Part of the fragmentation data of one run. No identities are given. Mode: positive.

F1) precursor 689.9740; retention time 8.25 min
686.9595(22), 686.4536(42), 665.4107(37), 663.4525(37), 607.3640(23),
549.3232(27), 505.3406(20), 491.2818(35), 447.2930(23), 433.2428(37),
389.2520(35), 375.2020(39), 233.1775(29), 186.1278(30), 175.1369(71),
161.0824(20), 157.1069(23), 117.0955(100), 115.0792(25), 103.0424(40),
99.0848(20), 87.0498(21)

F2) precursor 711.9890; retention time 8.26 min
710.4355(15), 709.4546(60), 709.1239(63), 708.9773(35), 708.7910(41),
708.4785(100), 707.9735(14), 651.3922(15), 593.3443(15), 535.3107(15),
477.2711(24), 447.2934(16), 389.2524(22), 361.1850(20), 233.1774(28),
186.1296(16), 175.1358(49), 157.1250(21), 157.1079(19), 117.0944(59),
115.0793(14), 103.0427(16)

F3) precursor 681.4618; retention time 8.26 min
679.7751(67), 679.4497(100), 679.0902(19), 678.9573(70), 678.4395(94),
677.9322(52), 665.4073(38), 620.4119(30), 620.0797(20), 607.3651(23),
549.3295(35), 491.2848(36), 433.2426(38), 375.1967(33), 233.1784(29),
175.1367(46), 161.0847(26), 157.1254(42), 117.0951(52), 115.0787(31),
103.0431(42), 99.0837(30)

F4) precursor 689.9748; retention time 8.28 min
687.4636(23), 686.9699(47), 686.4660(100), 685.9651(22), 665.4097(33),
663.4544(25), 607.3741(28), 549.3254(26), 491.2859(30), 447.2954(26),
433.2421(53), 389.2491(35), 375.1992(29), 313.2028(28), 233.1780(39),
175.1369(72), 161.0857(23), 157.1268(38), 157.1083(28), 117.0942(77),
103.0436(48), 99.0849(34)

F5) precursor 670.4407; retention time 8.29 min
670.4410(100), 642.4398(1), 641.9374(2), 641.4351(3), 621.3889(2),
563.3490(2), 505.3018(2), 447.2939(3), 447.2598(3), 390.2600(1),
389.2523(2), 389.2179(2), 331.2140(1), 313.2003(1), 233.1778(1),
186.1282(1), 175.1355(3), 157.1244(1), 157.1083(2), 117.0948(5),
117.0596(3), 99.0861(2)

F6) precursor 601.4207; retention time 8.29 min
599.6862(25), 599.4224(32), 599.3546(26), 597.3439(33), 571.3600(25),
563.3815(59), 539.3071(38), 506.3428(41), 505.3341(81), 481.2638(38),
447.2964(100), 389.2542(90), 331.2137(27), 313.2022(63), 233.1778(32),
177.1147(40), 175.1362(63), 166.0944(29), 133.0884(28), 117.0956(75),
115.0790(36), 99.0841(32)

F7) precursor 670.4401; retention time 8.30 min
670.4402(100), 642.4429(1), 641.9393(2), 641.4366(3), 621.3889(2),
563.3441(2), 505.3011(2), 447.2939(3), 447.2617(3), 429.2801(1),
389.2527(2), 389.2177(3), 331.2109(1), 313.2000(2), 233.1793(2),
186.1284(1), 175.1371(3), 157.1257(1), 157.1085(1), 117.0944(3),
117.0585(2), 99.0846(2)

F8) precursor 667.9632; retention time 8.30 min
665.7736(41), 665.4319(75), 665.0977(100), 664.7626(92), 664.4440(18),
641.9407(38), 641.4403(40), 621.3857(22), 563.3413(24), 505.2986(32),
447.2958(29), 447.2615(40), 389.2516(24), 389.2160(27), 313.2048(20),
233.1779(26), 175.1372(44), 157.1268(18), 157.1061(21), 117.0949(64),
117.0595(26), 115.0799(20)

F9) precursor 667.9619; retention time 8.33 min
665.7678(26), 665.4351(58), 665.1003(100), 664.9525(21), 664.7655(87),
664.4478(34), 641.9376(24), 641.4355(33), 621.3811(15), 610.0762(13),
563.3418(14), 505.2961(23), 447.2927(15), 447.2640(21), 389.2544(19),
389.2170(18), 313.2006(17), 233.1779(18), 175.1362(20), 157.1272(13),
117.0954(23), 117.0583(20)

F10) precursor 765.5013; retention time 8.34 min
765.5011(100), 753.4614(3), 695.4212(3), 637.3732(2), 579.3394(2),
521.2924(2), 505.3376(3), 463.2537(2), 447.2970(2), 405.2117(2),
389.2542(3), 347.1728(2), 331.2128(2), 313.2007(2), 233.1782(3),
186.1282(4), 175.1360(6), 157.1252(3), 157.1075(3), 117.0946(8),
115.0802(2), 99.0840(2)

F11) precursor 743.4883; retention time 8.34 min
743.4875(100), 709.4370(2), 651.3981(3), 593.3489(2), 563.3740(1),
505.3386(3), 477.2696(2), 447.2964(3), 419.2289(3), 389.2512(3),
361.1816(2), 331.2127(2), 313.2038(1), 233.1779(3), 215.1469(1),
186.1279(2), 175.1366(5), 157.1265(2), 157.1064(2), 117.0957(6),
103.0438(2), 99.0849(2)

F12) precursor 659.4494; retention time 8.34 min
657.4332(46), 656.9266(27), 656.4381(47), 621.3945(31), 605.3951(21),
601.3993(22), 505.3033(42), 491.3236(32), 447.2920(35), 447.2613(28),
433.2777(22), 389.2280(31), 371.2430(31), 313.2022(31), 233.1794(45),
175.1361(89), 157.1250(54), 133.0886(46), 117.0948(100), 117.0572(29),
115.0807(42), 89.0643(32)

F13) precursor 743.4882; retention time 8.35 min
743.4864(100), 709.4356(3), 651.3912(3), 593.3525(2), 563.3733(1),
535.3135(2), 505.3350(3), 477.2686(3), 447.2936(3), 419.2274(2),
389.2531(3), 361.1848(2), 313.1981(2), 233.1794(3), 186.1274(3),
175.1364(4), 157.1273(2), 157.1082(1), 117.0947(7), 103.0426(2),
99.0849(2), 87.0486(1)

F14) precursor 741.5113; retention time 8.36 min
737.4890(22), 709.4328(40), 651.3969(34), 593.3566(36), 535.3108(31),
505.3379(39), 477.2683(32), 447.2921(55), 419.2249(34), 389.2528(60),
361.1866(25), 313.2030(24), 233.1773(47), 215.1513(21), 186.1257(39),
175.1371(93), 157.1257(28), 157.1063(35), 117.0956(100), 115.0803(32),
103.0422(21), 99.0846(22)

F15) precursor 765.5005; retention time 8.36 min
765.4999(100), 753.4622(3), 695.4158(3), 637.3777(3), 521.2973(2),
505.3346(3), 463.2560(3), 447.2952(3), 405.2099(2), 389.2539(4),
371.2424(2), 331.2103(2), 313.2037(2), 233.1788(3), 186.1293(5),
175.1373(6), 157.1250(3), 157.1080(2), 117.0946(7), 115.0782(3),
103.0430(4), 99.0851(3)

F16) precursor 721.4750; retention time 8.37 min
721.4741(100), 718.4481(1), 718.1247(1), 665.4111(3), 607.3669(3),
549.3199(2), 505.3392(2), 491.2870(2), 447.2966(3), 433.2420(3),
389.2537(3), 375.2011(2), 331.2126(1), 313.2016(2), 233.1779(1),
186.1275(2), 175.1355(4), 157.1238(2), 157.1099(1), 117.0945(5),
103.0422(2), 99.0844(2)

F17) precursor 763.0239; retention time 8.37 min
760.0093(38), 759.5114(100), 759.0092(29), 753.4579(15), 637.3828(16),
579.3324(19), 563.3768(17), 505.3337(19), 463.2522(24), 447.2954(25),
405.2121(15), 389.2512(28), 331.2121(14), 233.1773(26), 186.1267(15),
175.1372(59), 157.1264(19), 157.1078(16), 117.0947(82), 115.0795(19),
108.0893(24), 99.0842(20)

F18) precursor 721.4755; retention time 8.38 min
721.4733(100), 665.4069(3), 607.3691(2), 549.3237(2), 505.3353(1),
491.2843(2), 447.2946(2), 433.2435(3), 389.2538(3), 375.2026(2),
331.2098(2), 313.2018(2), 233.1777(3), 186.1280(2), 175.1370(4),
157.1264(2), 157.1068(1), 117.0948(6), 115.0788(2), 103.0436(2),
99.0838(2), 87.0492(1)

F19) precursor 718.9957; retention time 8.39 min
715.4735(62), 665.4075(59), 607.3657(40), 563.3752(33), 549.3254(46),
505.3351(40), 491.2817(60), 447.2959(40), 433.2437(55), 389.2519(64),
375.2001(44), 371.2431(35), 313.2009(33), 233.1781(56), 186.1275(35),
175.1367(91), 157.1264(57), 117.0946(100), 115.0785(33), 103.0434(61),
99.0840(33), 87.0498(31)

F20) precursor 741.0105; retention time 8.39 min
738.4970(23), 737.9996(38), 737.5010(100), 709.4363(30), 679.4559(25),
593.3481(38), 563.3795(23), 505.3380(29), 477.2711(20), 447.2932(35),
419.2283(30), 409.2711(24), 389.2562(36), 313.2010(26), 233.1753(31),
186.1275(32), 175.1368(87), 157.1257(39), 117.0952(95), 115.0800(35),
103.0425(28), 99.0841(21)

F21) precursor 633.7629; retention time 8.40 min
630.7453(16), 630.4011(15), 621.4182(43), 593.3730(15), 576.3907(17),
576.0516(18), 563.3792(40), 505.3376(49), 447.2945(84), 429.2877(17),
389.2525(61), 371.2418(18), 331.2137(26), 313.2047(24), 233.1798(24),
175.1377(58), 157.1263(31), 133.0900(23), 117.0947(100), 115.0783(18),
99.0844(21), 89.0647(18)

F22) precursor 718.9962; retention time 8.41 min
715.9637(21), 715.4916(63), 692.4713(32), 665.4127(40), 607.3671(48),
563.3726(21), 549.3301(32), 505.3382(25), 491.2858(42), 447.2930(42),
433.2411(47), 389.2528(47), 375.1982(27), 331.2129(27), 313.2013(21),
233.1769(57), 186.1252(29), 175.1359(91), 157.1245(31), 117.0946(100),
115.0793(42), 103.0426(42)

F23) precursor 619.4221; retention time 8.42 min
616.3796(34), 616.0648(39), 597.3458(46), 583.8882(31), 563.3769(55),
513.3225(34), 505.3318(72), 484.3026(29), 481.2633(45), 447.2929(100),
389.2561(84), 331.2094(43), 313.2017(58), 233.1786(60), 175.1352(86),
166.0940(31), 157.1249(34), 133.0896(88), 117.0944(90), 115.0791(58),
99.0848(45), 89.0632(35)

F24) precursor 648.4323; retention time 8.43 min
648.4261(100), 646.4596(6), 645.7504(10), 645.4697(8), 645.4145(16),
645.0854(19), 613.4210(10), 612.9178(23), 612.4178(40), 591.0613(9),
590.7322(5), 563.3805(6), 505.3373(11), 447.2978(11), 389.2541(8),
337.2363(6), 233.1780(5), 175.1358(10), 157.1058(6), 133.0910(7),
117.0952(13), 115.0789(5)

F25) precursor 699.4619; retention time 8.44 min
699.4608(100), 697.4232(1), 679.4263(3), 670.9681(2), 670.4556(2),
639.7626(1), 621.3845(2), 563.3422(2), 505.3220(2), 447.2906(3),
447.2604(3), 389.2536(4), 389.2165(2), 331.2097(1), 313.2004(2),
233.1778(2), 186.1283(2), 175.1362(4), 157.1249(2), 117.0951(6),
117.0593(2), 99.0850(1)

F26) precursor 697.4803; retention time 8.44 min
694.4543(26), 679.4284(49), 670.9509(23), 670.4511(44), 639.4199(24),
621.3844(38), 563.3552(23), 505.3055(37), 447.2917(43), 447.2563(46),
389.2497(60), 389.2206(30), 313.2014(27), 233.1774(30), 175.1365(64),
157.1243(31), 133.0894(22), 117.0947(100), 117.0583(44), 115.0786(46),
99.0848(39), 87.0491(22)

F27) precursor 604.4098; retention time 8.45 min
601.7233(26), 601.3931(48), 563.3773(47), 561.3679(25), 553.3227(52),
505.3324(52), 495.2813(50), 491.3041(28), 447.2910(83), 437.2368(42),
433.2709(25), 389.2509(84), 371.2376(19), 331.2061(30), 313.1996(60),
233.1803(26), 177.1160(35), 175.1374(57), 133.0901(31), 117.0942(100),
115.0783(23), 99.0854(22)

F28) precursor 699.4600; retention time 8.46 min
699.4599(100), 679.4190(3), 670.9604(2), 670.4529(3), 621.3859(3),
563.3420(3), 505.3058(3), 447.2954(2), 447.2570(3), 389.2527(3),
389.2153(3), 331.2085(2), 331.1775(2), 255.1586(2), 233.1776(2),
175.1356(4), 157.1084(2), 117.0948(4), 117.0593(2), 115.0784(2),
99.0847(2), 81.0360(2)

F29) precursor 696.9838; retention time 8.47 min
693.4642(42), 679.4276(38), 670.9564(42), 670.4548(43), 621.3804(32),
563.3391(39), 505.3342(24), 505.3027(35), 447.2883(38), 447.2653(36),
389.2488(42), 389.2169(38), 331.2117(23), 233.1799(45), 186.1269(31),
175.1359(100), 175.1017(23), 157.1252(36), 157.1053(30), 117.0949(89),
117.0586(31), 87.0479(25)

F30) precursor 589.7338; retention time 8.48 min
586.7095(75), 567.3387(77), 564.3860(38), 563.3787(54), 527.3256(35),
509.2928(37), 506.3398(42), 505.3368(82), 469.2833(40), 451.2532(37),
447.2959(100), 440.2668(53), 411.2507(61), 393.2082(55), 389.2509(93),
382.2244(50), 331.2130(48), 313.2027(56), 233.1783(35), 175.1365(62),
117.0953(98), 115.0799(52)

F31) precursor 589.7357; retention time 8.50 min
587.3790(33), 587.0406(36), 586.7067(68), 586.3775(88), 585.3597(30),
567.3341(62), 563.3755(41), 527.3256(41), 505.3324(97), 469.2884(47),
451.2477(43), 447.2968(100), 393.2063(34), 389.2539(83), 371.2383(34),
313.1976(38), 233.1763(43), 177.1128(47), 175.1355(55), 133.0915(42),
117.0942(92), 115.0808(48)

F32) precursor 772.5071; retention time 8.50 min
772.5065(100), 767.4780(3), 709.4349(3), 651.3933(3), 593.3489(2),
563.3766(2), 535.3087(2), 505.3370(3), 447.2948(4), 419.2283(2),
389.2529(3), 313.1983(2), 233.1776(3), 215.1472(2), 186.1262(3),
175.1359(6), 157.1238(3), 157.1080(4), 117.0953(7), 115.0784(2),
103.0433(2), 99.0845(3)

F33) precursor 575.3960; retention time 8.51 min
573.4119(25), 572.0365(27), 563.3709(42), 523.3024(31), 505.3275(38),
476.2970(21), 465.2682(27), 447.2886(64), 419.2608(19), 407.2270(33),
390.2555(19), 389.2505(100), 371.2432(23), 349.1881(28), 331.2067(36),
313.1998(43), 233.1763(23), 175.1378(34), 157.1063(20), 117.0940(53),
89.0638(26), 87.0508(25)

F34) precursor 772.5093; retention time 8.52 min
772.5086(100), 767.4744(3), 709.4368(3), 651.3928(3), 593.3524(3),
563.3761(2), 535.3133(2), 505.3361(3), 477.2680(2), 447.2924(4),
389.2528(3), 361.1844(2), 313.2018(2), 233.1788(3), 205.1114(2),
186.1269(2), 175.1363(6), 157.1260(3), 157.1098(3), 117.0949(7),
115.0788(2), 99.0846(2)

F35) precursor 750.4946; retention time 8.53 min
750.4950(100), 748.4882(3), 748.1525(5), 747.8221(7), 747.4855(7),
723.4462(3), 665.4108(3), 607.3646(3), 549.3293(3), 491.2840(2),
447.2935(2), 433.2422(3), 389.2506(4), 375.2015(2), 313.2011(2),
233.1782(3), 186.1286(3), 175.1360(6), 157.1084(3), 117.0954(6),
115.0792(3), 103.0424(2)

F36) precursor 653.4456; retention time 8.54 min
650.4218(93), 650.0891(73), 649.7567(33), 596.0641(33), 595.7372(53),
595.3966(62), 535.3488(29), 505.3363(33), 447.2950(63), 433.2616(27),
405.2472(30), 389.2501(47), 313.2018(37), 233.1797(33), 177.1172(54),
175.1337(56), 144.0818(34), 133.0902(60), 117.0956(100), 115.0796(34),
99.0847(29), 87.0493(44)

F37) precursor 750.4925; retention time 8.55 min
750.4947(100), 748.4875(4), 748.1553(6), 747.8204(8), 747.4846(6),
723.4540(4), 665.4116(3), 607.3642(3), 563.3759(2), 549.3285(2),
505.3378(3), 491.2864(3), 447.2965(3), 433.2432(2), 389.2515(3),
313.2023(2), 186.1280(3), 175.1367(5), 157.1261(2), 117.0950(6),
115.0800(2), 103.0429(3)

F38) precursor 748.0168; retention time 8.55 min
745.8491(41), 745.5141(90), 745.1810(90), 744.8484(79), 723.4537(36),
665.4160(31), 607.3666(33), 549.3247(32), 491.2809(28), 447.2917(30),
433.2453(35), 389.2505(42), 375.2018(34), 313.1981(26), 233.1773(42),
186.1288(50), 175.1364(71), 157.1249(41), 157.1083(47), 117.0949(100),
115.0780(42), 99.0846(34)

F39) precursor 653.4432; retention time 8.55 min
651.4239(42), 650.4163(84), 650.0862(60), 596.0671(70), 595.7377(38),
593.3824(40), 583.3245(44), 563.3766(36), 506.3107(45), 505.3368(92),
447.2929(92), 389.2630(64), 233.1746(39), 177.1162(64), 175.1365(58),
166.0964(60), 157.1257(59), 133.0904(62), 117.0943(100), 115.0796(84),
89.0638(51), 87.0486(48)

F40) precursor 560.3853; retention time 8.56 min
560.3816(39), 557.3625(39), 557.0320(29), 505.3359(56), 477.2938(23),
454.2919(23), 447.2942(77), 425.2616(24), 421.2437(32), 390.2702(25),
389.2516(100), 367.2307(25), 363.1994(25), 331.2137(24), 330.8982(24),
313.2010(30), 305.1587(37), 175.1339(51), 131.0752(24), 117.0951(69),
115.0802(23), 99.0850(24)

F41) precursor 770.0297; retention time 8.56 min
768.4854(34), 767.4785(34), 767.0234(57), 766.5185(100), 766.0288(35),
709.4317(34), 593.3547(44), 505.3371(41), 477.2640(35), 447.2982(55),
389.2560(41), 313.2034(32), 233.1776(46), 186.1286(48), 175.1370(97),
157.1251(51), 157.1073(31), 117.0950(81), 115.0793(32), 108.0916(29),
99.0838(53), 87.0485(35)

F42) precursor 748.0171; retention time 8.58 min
745.8455(38), 745.5142(85), 745.1758(87), 744.8459(83), 744.4984(31),
723.4523(27), 665.4126(25), 607.3726(27), 563.3821(26), 505.3358(30),
447.2946(51), 433.2412(31), 389.2567(28), 375.2000(26), 313.2007(23),
233.1785(40), 175.1365(78), 157.1261(39), 117.0950(100), 115.0800(25),
103.0436(33), 99.0853(26)

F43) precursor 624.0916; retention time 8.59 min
622.0257(56), 621.4154(41), 621.0756(62), 620.7358(40), 611.3621(25),
607.4074(21), 549.3424(21), 505.3339(36), 449.2714(23), 447.2944(59),
419.2636(20), 389.2535(39), 313.1978(35), 233.1780(25), 177.1146(27),
175.1357(53), 157.1266(20), 133.0886(42), 117.0939(100), 115.0814(23),
99.0850(25), 87.0472(24)

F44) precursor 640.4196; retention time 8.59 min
640.4214(100), 638.1865(4), 637.6848(5), 637.3978(5), 621.4172(7),
597.3531(7), 563.3760(7), 539.3088(5), 505.3362(9), 447.2961(11),
429.2838(5), 426.2536(5), 389.2507(12), 371.2416(5), 331.2111(6),
313.2007(6), 255.1624(4), 175.1380(6), 133.0884(9), 117.0954(14),
115.0771(4), 89.0642(7)

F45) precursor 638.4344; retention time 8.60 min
635.4021(48), 635.0687(37), 621.4172(41), 597.3453(55), 563.3762(66),
539.3063(39), 513.3188(29), 505.3340(51), 481.2624(47), 448.2961(29),
447.2924(97), 390.2592(36), 389.2521(66), 371.2413(44), 331.2116(52),
313.2034(49), 233.1755(48), 175.1388(51), 157.1243(32), 157.1084(37),
133.0900(72), 117.0950(100)

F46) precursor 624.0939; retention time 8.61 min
622.0274(79), 621.4189(100), 621.0805(42), 611.3583(52), 563.3754(48),
553.3149(35), 505.3366(71), 491.3153(42), 447.2932(100), 437.2390(40),
433.2674(34), 390.2566(35), 389.2534(84), 331.2118(52), 313.2012(41),
177.1145(43), 175.1369(72), 133.0895(43), 117.0953(95), 115.0792(40),
99.0843(63), 89.0640(45)

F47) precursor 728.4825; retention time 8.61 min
728.4827(100), 699.4836(2), 680.4326(2), 679.4238(3), 621.3887(3),
563.3734(3), 563.3405(3), 505.3303(3), 505.3014(2), 447.2922(4),
447.2584(4), 389.2547(5), 306.2805(2), 233.1790(4), 215.1483(2),
186.1269(3), 175.1358(4), 157.1276(2), 117.0953(7), 117.0592(3),
115.0801(2), 99.0844(3)

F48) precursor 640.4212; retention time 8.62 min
640.4210(100), 637.9287(5), 637.6859(6), 637.4158(7), 621.4172(6),
597.3447(5), 563.3789(7), 539.3082(6), 506.3397(4), 505.3347(11),
481.2590(4), 447.2938(12), 389.2509(10), 331.2095(5), 313.1988(6),
233.1777(4), 188.1070(4), 177.1154(5), 175.1369(6), 144.0802(4),
133.0880(8), 117.0948(11)

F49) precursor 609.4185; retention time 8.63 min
606.7339(31), 606.3979(45), 606.0599(30), 567.3411(25), 563.3737(44),
509.2940(21), 506.3328(24), 505.3384(66), 451.2533(22), 447.2926(63),
411.2454(27), 393.2124(36), 389.2529(52), 331.2091(28), 313.1926(24),
233.1780(48), 186.1287(22), 175.1377(48), 157.1268(34), 133.0893(38),
117.0950(100), 87.0485(26)

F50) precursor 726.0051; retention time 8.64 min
722.4716(33), 679.4250(30), 663.7744(20), 621.3843(34), 563.3856(24),
563.3419(28), 505.3392(23), 505.3031(32), 447.2902(30), 447.2602(37),
389.2225(42), 331.2160(27), 313.2036(20), 291.2220(20), 233.1772(29),
186.1274(24), 175.1375(76), 157.1264(48), 117.0952(100), 117.0595(33),
115.0786(27), 99.0851(28)

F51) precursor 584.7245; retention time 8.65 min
582.8706(31), 582.3705(77), 582.0529(75), 581.7197(92), 581.3837(100),
563.3807(20), 519.3185(10), 505.3346(20), 461.2808(10), 447.2949(27),
389.2568(22), 377.1820(11), 371.2397(10), 331.2140(13), 319.1376(10),
313.2015(21), 299.1405(16), 175.1358(32), 157.1256(15), 133.0893(12),
117.0953(39), 103.0448(11)

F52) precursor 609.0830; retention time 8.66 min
606.3939(37), 605.7245(26), 567.3403(52), 563.3823(68), 509.2924(35),
505.3388(72), 469.2935(33), 451.2525(41), 448.3039(43), 447.2963(100),
411.2495(26), 393.2100(59), 389.2523(86), 331.2123(50), 313.1995(39),
177.1190(26), 175.1359(55), 133.0901(46), 117.0955(79), 115.0795(39),
89.0626(27), 87.0490(35)

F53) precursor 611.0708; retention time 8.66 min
611.0682(100), 609.0366(5), 567.3376(6), 563.3796(5), 556.3554(6),
527.3333(5), 505.3321(10), 469.2968(4), 448.2950(5), 447.2957(11),
440.2654(5), 411.2516(4), 393.2083(5), 389.2530(9), 382.2307(4),
331.2152(4), 313.2015(5), 233.1770(4), 175.1358(7), 157.1266(4),
133.0898(6), 117.0945(9)

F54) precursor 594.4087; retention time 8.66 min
591.7198(37), 591.3931(41), 581.3475(35), 563.3684(56), 523.3124(26),
505.3336(79), 448.2996(24), 447.2941(100), 418.2592(22), 407.2280(23),
389.2535(57), 371.2469(27), 349.1870(24), 331.2110(48), 313.2028(22),
255.1633(21), 233.1761(22), 175.1374(59), 157.1250(27), 133.0898(25),
117.0952(90), 89.0636(29)

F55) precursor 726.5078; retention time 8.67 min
722.9968(47), 703.4633(24), 699.4820(33), 679.4330(31), 621.3788(31),
563.3771(28), 563.3463(31), 505.3316(31), 447.2925(30), 447.2609(27),
389.2528(47), 389.2222(26), 313.1998(31), 233.1786(37), 186.1252(28),
175.1367(100), 157.1272(24), 117.0947(100), 117.0593(38), 115.0791(32),
99.0853(30), 87.0496(21)

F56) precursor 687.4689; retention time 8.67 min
685.4512(35), 684.4496(63), 630.0853(59), 629.7596(55), 629.4246(66),
623.3981(39), 563.3790(39), 521.3256(33), 491.3063(34), 447.2947(36),
418.2545(35), 233.1765(34), 188.1076(43), 177.1156(40), 175.1371(72),
157.1264(54), 144.0808(32), 133.0897(100), 117.0929(99), 115.0785(54),
89.0655(58), 87.0480(40)

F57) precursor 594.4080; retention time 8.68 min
592.3874(31), 592.1194(22), 591.3845(26), 581.3563(41), 564.3759(26),
563.3732(46), 523.3131(39), 505.3323(79), 448.2964(28), 447.2920(100),
418.2573(24), 407.2282(25), 389.2503(75), 371.2441(26), 349.1843(45),
331.2090(38), 313.2009(37), 175.1381(54), 133.0900(30), 117.0960(60),
99.0848(21), 89.0624(21)

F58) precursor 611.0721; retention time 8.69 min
611.0706(100), 609.3757(5), 609.0297(5), 567.3339(4), 563.3766(7),
505.3353(7), 498.3097(4), 447.2943(13), 440.2686(4), 393.2108(5),
390.2581(4), 389.2574(10), 371.2443(3), 331.2113(4), 313.2022(4),
233.1781(4), 177.1173(5), 175.1357(6), 157.1038(4), 133.0895(6),
117.0941(10), 87.0490(7)

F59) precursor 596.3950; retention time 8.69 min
596.3927(100), 593.7052(4), 593.3786(5), 581.3527(6), 563.3781(10),
523.3057(4), 505.3299(8), 448.3015(4), 447.2957(16), 407.2287(6),
390.2542(4), 389.2489(14), 371.2421(4), 349.1850(6), 331.2094(8),
313.2013(6), 233.1777(5), 175.1379(4), 117.0949(15), 115.0790(4),
89.0652(4), 87.0494(5)

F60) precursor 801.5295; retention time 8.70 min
801.5296(100), 767.4787(3), 709.4360(4), 651.3937(3), 593.3520(3),
563.3790(3), 535.3081(3), 505.3336(4), 477.2682(2), 447.2936(4),
419.2248(2), 389.2521(5), 361.1860(2), 313.2017(2), 233.1774(4),
205.1107(2), 186.1279(5), 175.1365(6), 157.1080(4), 117.0953(6),
103.0434(3), 99.0854(3)

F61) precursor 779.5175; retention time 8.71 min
779.5169(100), 723.4503(3), 665.4080(4), 621.4171(2), 607.3661(3),
563.3802(3), 549.3239(2), 505.3393(4), 491.2863(2), 447.2972(5),
433.2444(4), 389.2530(5), 375.2014(3), 233.1790(3), 186.1271(3),
175.1362(6), 157.1264(4), 157.1083(3), 117.0949(9), 103.0433(3),
99.0844(4), 87.0483(2)

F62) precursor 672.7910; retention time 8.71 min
670.9600(75), 670.4576(100), 670.1050(4), 669.9522(10), 669.7684(7),
669.4437(13), 637.4090(3), 619.4110(3), 615.0777(3), 614.7551(3),
563.3724(3), 447.2934(3), 389.2480(3), 233.1788(3), 177.1161(6),
175.1384(6), 157.1259(4), 133.0894(7), 117.0951(9), 99.0833(3),
89.0648(4), 87.0478(3)

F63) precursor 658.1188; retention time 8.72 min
655.4302(53), 655.0932(65), 654.7587(37), 653.4193(22), 637.4230(29),
595.3552(21), 579.3718(23), 563.3727(25), 505.3289(26), 447.2893(43),
435.2549(22), 389.2545(39), 233.1791(34), 177.1143(25), 175.1366(49),
157.1260(39), 133.0897(61), 117.0953(100), 115.0799(44), 99.0847(35),
89.0633(22), 87.0491(25)

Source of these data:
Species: Mus musculus
MS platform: impact
Preparation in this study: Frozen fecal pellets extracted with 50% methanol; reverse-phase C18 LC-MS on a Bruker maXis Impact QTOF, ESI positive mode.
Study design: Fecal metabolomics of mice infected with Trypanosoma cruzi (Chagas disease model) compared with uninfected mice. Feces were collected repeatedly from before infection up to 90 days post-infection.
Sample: method: LC-MS C18 positive ESI, maXis Impact; time: day 10 post-infection; treatment: Trypanosoma cruzi infection (CL+Luc); infection phase: post; extract: 50% methanol; health: Chagas disease (infected); latitude and longitude as deposited: 32.84 N, 117.26 W; material: feces
